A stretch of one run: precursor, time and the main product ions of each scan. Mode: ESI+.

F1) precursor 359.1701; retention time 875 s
#mass/charge	Int.
91.0550	7.4
93.0701	100.0
95.0470	8.3
121.0631	10.5
161.0935	5.0
187.0748	4.5
189.0900	10.9
205.0840	11.7
207.1041	25.1
208.1025	7.4
217.0891	11.8
227.1035	5.0
231.0990	13.0
232.1082	7.4
243.0977	8.1
245.1168	20.4
246.1302	4.7
253.1205	4.3
253.1548	4.9
271.1353	14.2
299.1599	8.1
329.1759	8.1

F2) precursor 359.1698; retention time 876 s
#mass/charge	Int.
91.0541	10.9
93.0700	100.0
94.0756	5.7
95.0502	10.5
95.0863	7.8
121.0646	14.6
159.0805	5.6
161.0956	6.8
187.0795	5.3
189.0903	10.3
205.0835	16.5
207.1021	35.9
208.1091	7.0
217.0882	10.7
231.1005	16.1
232.1095	5.2
243.0993	5.1
245.1176	18.2
271.1358	11.7
281.1518	5.2
299.1598	12.3
329.1738	5.7

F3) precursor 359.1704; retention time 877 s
#mass/charge	Int.
77.0406	4.3
91.0556	9.0
93.0702	100.0
94.0744	7.6
95.0500	7.1
95.0854	6.0
121.0642	16.0
159.0802	6.7
187.0775	6.6
189.0913	9.3
205.0873	12.4
207.1029	31.0
217.0882	9.9
231.1026	9.8
232.1070	8.8
243.1028	6.0
245.1214	15.5
253.1591	3.9
271.1334	8.6
281.1548	6.9
299.1617	10.8
327.1518	5.8

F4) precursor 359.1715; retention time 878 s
#mass/charge	Int.
91.0548	6.3
93.0701	100.0
94.0735	9.4
95.0490	6.3
121.0663	13.1
159.0808	9.4
161.0952	4.5
187.0741	5.5
189.0918	15.3
205.0856	15.2
207.1020	28.8
208.1066	4.8
217.0862	9.7
217.1265	4.3
231.1024	17.5
232.1088	6.0
243.1056	6.5
245.1171	13.9
246.1174	4.1
253.1518	4.8
271.1335	14.3
299.1632	11.3

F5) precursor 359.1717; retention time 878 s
#mass/charge	Int.
77.0396	4.0
91.0552	6.9
93.0702	100.0
94.0737	8.7
95.0494	5.2
95.0858	4.6
121.0649	13.6
159.0806	7.4
177.0928	3.2
187.0758	6.9
189.0903	12.4
205.0852	11.8
207.1013	33.9
208.1056	5.4
217.0871	10.8
231.1012	12.9
232.1133	3.5
243.1033	6.3
245.1186	12.3
271.1375	11.6
281.1541	3.2
299.1609	7.0

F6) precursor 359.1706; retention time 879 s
#mass/charge	Int.
77.0379	4.5
91.0554	9.1
93.0700	100.0
94.0756	7.6
95.0489	5.5
95.0864	5.6
97.0657	4.6
121.0650	12.6
159.0801	6.8
187.0760	6.9
189.0901	9.6
205.0852	13.6
207.1033	33.5
217.0861	10.4
231.1020	10.8
232.1036	4.6
243.1050	4.9
245.1174	13.9
246.1209	3.9
271.1331	9.7
281.1545	4.0
299.1636	8.4

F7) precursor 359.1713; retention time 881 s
#mass/charge	Int.
77.0385	5.1
91.0542	7.6
93.0702	100.0
94.0739	7.1
95.0489	6.9
95.0849	4.2
97.0648	3.6
121.0643	15.2
159.0805	8.0
187.0744	5.7
189.0916	9.7
205.0866	11.5
207.1019	31.8
208.1038	5.0
217.0856	10.5
231.1021	13.2
232.1073	4.7
243.1028	4.7
245.1178	12.8
271.1341	9.4
281.1533	3.9
299.1627	7.8

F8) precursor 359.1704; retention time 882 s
#mass/charge	Int.
77.0381	5.9
91.0543	9.2
93.0702	100.0
94.0734	6.4
95.0494	5.7
95.0855	4.6
121.0648	14.1
159.0802	6.6
161.0948	3.4
187.0746	6.6
189.0920	9.1
205.0863	12.6
207.1016	32.5
208.1059	3.8
217.0861	10.8
231.1016	13.3
232.1066	4.3
243.1008	5.5
245.1171	12.3
271.1334	10.2
281.1528	3.8
299.1640	7.7

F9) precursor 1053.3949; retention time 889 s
#mass/charge	Int.
163.0382	100.0
164.0482	6.1
179.1150	4.5
193.0852	3.8
295.0582	11.4
319.1976	6.4
323.0663	4.3
337.2050	10.6
347.1914	7.7
365.1858	5.4
483.2498	5.7
499.2313	6.3
527.2244	22.3
528.2301	8.8
529.2415	3.9
687.2164	4.6
688.2549	4.6

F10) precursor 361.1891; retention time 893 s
#mass/charge	Int.
81.0696	12.6
93.0712	100.0
94.0737	10.5
95.0857	8.9
121.0687	15.9
159.0781	8.6
187.0774	9.9
189.0852	10.2
205.0878	12.2
207.1015	43.9
217.0896	11.0
217.1236	9.4
218.0871	8.5
231.1004	31.8
243.1037	9.6
245.1131	26.5
246.1232	8.7
271.1301	13.7
272.1383	9.2
299.1574	17.9
301.1865	10.5
329.1747	30.8

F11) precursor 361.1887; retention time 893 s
#mass/charge	Int.
91.0532	10.0
93.0708	100.0
94.0762	15.8
95.0467	10.8
121.0648	11.4
161.0925	14.3
187.0739	13.1
189.0949	14.5
205.0874	11.5
207.1006	35.6
208.1068	7.1
217.0862	11.4
231.1031	30.1
243.0957	13.0
245.1142	15.1
246.1212	10.5
271.1340	8.8
299.1563	8.4
301.1783	15.9
311.1593	9.9
329.1730	55.5
330.1853	9.2

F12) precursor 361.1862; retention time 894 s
#mass/charge	Int.
91.0549	8.1
93.0697	100.0
94.0737	10.9
159.0763	10.8
161.0917	8.0
189.0878	17.1
191.1798	9.4
205.0822	16.7
207.1017	41.3
217.0848	14.0
231.1007	30.1
232.1109	11.9
245.1163	17.4
246.1155	11.3
271.1402	8.2
299.1652	8.3
300.1667	8.5
301.1760	22.3
302.1792	9.1
329.1753	87.8
330.1787	20.6
359.1823	8.1

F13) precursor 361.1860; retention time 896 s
#mass/charge	Int.
93.0697	63.0
94.0734	13.1
95.0507	5.0
95.0867	4.7
121.0656	13.1
159.0807	7.3
189.0892	9.0
205.0845	7.7
206.0902	4.6
207.1021	22.0
208.1065	5.5
213.0951	5.5
217.0874	5.9
231.1024	23.6
232.1104	6.9
245.1155	16.3
271.1316	10.6
283.1776	5.4
301.1797	22.5
302.1826	9.4
329.1729	100.0
330.1791	20.5

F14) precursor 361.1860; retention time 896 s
#mass/charge	Int.
93.0696	73.2
94.0737	10.3
95.0509	5.4
95.0838	6.8
121.0658	9.8
187.0723	5.9
189.0918	11.7
205.0935	10.0
207.1035	26.0
208.1067	5.8
217.0846	10.6
229.1238	5.8
231.1007	24.6
232.1039	7.0
243.0991	6.0
245.1169	13.2
271.1346	8.5
299.1661	8.8
301.1812	27.8
302.1839	7.4
329.1759	100.0
330.1764	22.9

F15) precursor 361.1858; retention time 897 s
#mass/charge	Int.
81.0688	6.7
93.0697	64.3
94.0726	13.8
95.0486	6.4
121.0646	10.6
159.0790	8.8
187.0785	6.1
189.0928	12.3
205.0858	13.3
207.1004	41.9
213.0914	6.0
217.0857	8.5
231.1022	30.9
232.1041	11.1
245.1202	15.4
271.1291	8.3
283.1679	6.4
301.1762	30.5
302.1825	7.3
311.1680	6.2
329.1735	100.0
330.1783	28.0

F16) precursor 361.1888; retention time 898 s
#mass/charge	Int.
91.0581	6.4
93.0700	72.9
94.0717	13.8
121.0645	8.5
187.0770	6.1
189.0912	10.6
201.0901	7.1
205.0828	10.6
207.1033	28.6
208.1044	7.8
213.0915	8.5
217.0962	6.9
231.1028	21.6
232.1086	7.5
233.1141	15.2
245.1163	14.1
271.1348	14.1
283.1718	7.9
299.1671	9.0
301.1806	22.4
329.1737	100.0
330.1755	23.0

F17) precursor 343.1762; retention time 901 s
#mass/charge	Int.
147.0777	11.0
159.0479	12.4
185.0579	14.0
185.0892	10.5
187.0774	21.3
191.0703	65.1
199.0709	12.1
201.0910	100.0
202.0975	15.4
203.0688	16.6
205.0852	15.6
213.0919	44.5
214.0998	10.1
219.1008	16.7
227.1133	10.3
231.1103	10.2
233.1178	93.2
234.1193	17.5
245.1190	27.3
283.1759	14.2
311.1642	25.9
329.1778	9.9

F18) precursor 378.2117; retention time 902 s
#mass/charge	Int.
109.1001	3.9
175.1108	3.2
189.1033	3.2
191.0692	3.7
201.0885	4.4
205.0877	7.4
213.0878	4.9
219.1009	24.5
220.1133	3.5
221.1086	5.1
231.1026	7.4
233.1163	100.0
234.1238	20.7
245.1182	14.0
293.2007	5.6
302.1836	3.9
311.1639	10.6
329.1771	3.6
376.2610	8.0

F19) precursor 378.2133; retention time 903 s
#mass/charge	Int.
91.0533	3.3
191.0714	7.4
201.0963	5.1
205.0864	5.7
206.0985	3.6
217.0797	4.2
217.1304	3.1
219.1022	33.9
220.1083	8.2
231.0986	6.8
233.1176	100.0
234.1254	13.0
245.1206	11.1
246.1493	3.6
259.1244	3.7
283.1638	3.1
311.1614	13.0
315.2005	4.1
329.1704	3.2
376.2504	16.0
376.3703	3.3

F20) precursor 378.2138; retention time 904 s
#mass/charge	Int.
109.1037	6.3
191.0748	7.1
201.0998	4.7
205.0870	14.6
213.0964	6.5
217.0853	7.4
219.1026	33.0
220.1052	7.5
228.1162	4.5
231.1161	5.6
233.1164	100.0
234.1259	18.9
241.0850	5.4
245.1184	15.3
283.1809	5.2
287.1292	4.4
293.2115	4.1
311.1613	10.5
329.1776	6.0
329.2484	4.6
376.2597	18.6

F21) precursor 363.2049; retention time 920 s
#mass/charge	Int.
81.0718	5.6
126.1061	4.5
173.0563	4.4
175.1071	4.6
187.0740	21.4
191.0798	6.9
202.1333	4.5
205.0849	28.9
215.1100	4.2
219.1014	100.0
220.1061	17.1
233.1170	7.3
257.1986	7.4
285.1876	6.8
313.1978	6.2
317.2179	5.3

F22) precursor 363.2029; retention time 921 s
#mass/charge	Int.
161.1000	4.4
173.0588	5.1
179.0668	7.7
187.0769	28.1
188.0819	5.9
191.0703	8.6
205.0860	18.1
219.1015	100.0
220.1046	24.3
233.1197	6.3
234.1270	5.1
285.1875	7.5
286.1829	4.8
301.1668	4.1
313.1830	7.8

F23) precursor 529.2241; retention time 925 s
#mass/charge	Int.
137.0240	100.0
138.0246	8.3
163.0374	9.8
179.0326	35.0
181.0484	11.2
190.9623	6.2
197.0428	27.2
198.0520	7.2
203.0658	8.8
207.0654	9.1
217.0883	7.7
221.0813	40.6
222.0793	10.2
259.1599	8.8
315.1937	51.1
316.1924	8.0
333.2022	35.6
334.2045	8.9
357.2088	8.4
375.2652	8.0
511.2218	9.3
512.2390	8.1

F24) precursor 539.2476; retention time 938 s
#mass/charge	Int.
145.0261	7.9
177.0549	100.0
178.0556	13.6
217.1628	2.6
258.1307	2.9
260.1311	2.4
285.1833	3.8
313.1897	3.6
343.2012	2.6
345.1988	12.6

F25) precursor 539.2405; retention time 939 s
#mass/charge	Int.
95.0842	3.2
145.0262	8.9
177.0562	100.0
178.0590	12.4
283.1727	3.0
313.1834	4.4
345.2051	10.8

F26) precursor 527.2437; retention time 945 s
#mass/charge	Int.
137.0248	6.6
145.0242	13.0
163.0405	12.5
164.0472	4.6
177.0549	100.0
178.0610	6.5
179.0372	7.2
179.0792	7.9
197.0427	8.8
203.0614	4.7
315.1877	7.1
333.2152	6.5
495.2274	9.6

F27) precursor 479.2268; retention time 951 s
#mass/charge	Int.
137.0240	11.8
145.0269	5.6
163.0405	100.0
163.1395	4.3
164.0407	14.3
271.1402	4.3
281.1093	6.7
283.1234	5.1
349.1039	6.4
461.2428	8.0

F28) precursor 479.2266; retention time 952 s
#mass/charge	Int.
135.0505	4.6
137.0252	9.5
145.0233	5.8
163.0403	100.0
164.0479	11.4
229.1208	3.8
327.2220	3.1
335.1305	4.3
349.1025	6.7
461.2318	10.6
461.3143	4.5

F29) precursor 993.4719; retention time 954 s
#mass/charge	Int.
163.0411	39.6
164.0427	6.6
205.0979	4.7
299.1863	3.4
317.2015	14.4
318.2165	2.8
323.0572	3.1
335.2030	3.7
454.2669	3.1
479.2444	75.0
480.2469	27.9
481.2416	8.2
497.2534	100.0
498.2553	37.1
499.2603	3.8
657.2778	3.1
957.4741	7.6
975.4348	2.9

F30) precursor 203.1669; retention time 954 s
#mass/charge	Int.
67.0529	19.1
69.0697	12.3
77.0380	7.4
79.0546	15.9
81.0686	23.7
91.0545	39.9
93.0714	25.4
95.0852	37.0
105.0696	100.0
107.0856	13.4
109.1006	22.5
119.0879	42.1
121.1023	12.5
123.1136	12.3
131.0826	12.8
133.1016	33.0
145.1025	6.6
147.1164	58.9
148.1211	7.6
159.1116	6.5
160.1259	10.2
161.1324	22.4

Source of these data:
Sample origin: Eremophila rugosa
Acquired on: micrOTOF-Q II
This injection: material: leaf extract; setting: eremean; phylogenetic clade: h14
Data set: Plant tribe Myoporeae: 291 species and subspecies
Keywords: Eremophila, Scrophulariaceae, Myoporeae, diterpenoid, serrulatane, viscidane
